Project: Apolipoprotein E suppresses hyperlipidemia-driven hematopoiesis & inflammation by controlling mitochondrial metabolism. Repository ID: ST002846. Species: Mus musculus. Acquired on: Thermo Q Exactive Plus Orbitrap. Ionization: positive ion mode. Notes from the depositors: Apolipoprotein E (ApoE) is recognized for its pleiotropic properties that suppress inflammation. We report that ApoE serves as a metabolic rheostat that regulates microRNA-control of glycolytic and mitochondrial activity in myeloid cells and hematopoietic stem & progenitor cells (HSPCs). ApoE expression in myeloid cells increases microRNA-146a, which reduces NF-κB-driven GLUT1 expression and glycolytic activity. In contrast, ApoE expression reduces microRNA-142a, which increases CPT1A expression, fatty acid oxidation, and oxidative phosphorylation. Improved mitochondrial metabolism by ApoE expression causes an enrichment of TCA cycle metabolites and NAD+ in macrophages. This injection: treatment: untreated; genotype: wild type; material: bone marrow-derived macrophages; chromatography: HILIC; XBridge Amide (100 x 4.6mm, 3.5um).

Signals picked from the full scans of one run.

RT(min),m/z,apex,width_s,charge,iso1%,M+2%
7.50,104.1136,5.7e5,7,-,-,-
7.50,104.0938,4.9e5,10,-,-,-
7.50,132.0962,4.8e5,8,-,-,-
7.50,132.1059,3.3e5,32,-,-,-
7.50,132.0950,2.1e5,10,-,-,-
7.50,76.0756,1.7e5,10,-,-,-
7.50,146.1649,1.3e5,14,-,-,-
7.50,86.0599,1.2e5,15,-,-,-
7.50,103.6144,1.0e5,7,-,-,-
7.50,181.0373,1.0e5,51,-,-,-
7.50,132.1570,8.5e4,17,-,-,-
7.52,133.0989,2.5e5,31,-,-,-
7.52,264.1956,2.4e5,10,-,-,-
7.52,402.2326,2.3e5,8,-,-,-
7.52,148.0965,1.7e5,17,-,-,-
7.52,196.1176,1.1e5,26,-,-,-
7.52,132.0458,7.7e4,37,-,-,-
7.55,425.1371,1.0e6,9,1,20,-
7.55,157.0970,4.9e5,8,-,-,-
7.55,132.0966,4.7e5,27,-,-,-
7.55,550.0628,2.5e5,48,-,-,-
7.55,419.5512,1.6e5,31,-,-,-
7.55,162.1124,1.4e5,8,-,-,-
7.55,134.1085,1.2e5,31,-,-,-
7.55,549.0645,1.1e5,27,-,-,-
7.55,210.0793,1.0e5,24,-,-,-
7.55,132.1102,8.9e4,29,-,-,-
7.55,708.0716,8.7e4,48,-,-,-
7.55,341.0448,6.3e4,48,-,-,-
7.55,83.0628,6.0e4,10,-,-,-
7.58,173.1283,1.2e6,31,1,10,-
7.58,134.1174,3.3e5,9,-,-,-
7.58,608.0581,1.6e5,51,-,-,-
7.58,603.0643,1.6e5,31,-,-,-
7.58,287.0436,1.6e5,53,-,-,-
7.58,472.5544,9.6e4,24,-,-,-
7.58,553.5577,7.1e4,27,-,-,-
7.61,497.0592,4.8e5,48,-,-,-
7.61,244.0926,1.5e5,17,-,-,-
7.61,337.0509,6.8e4,24,-,-,-
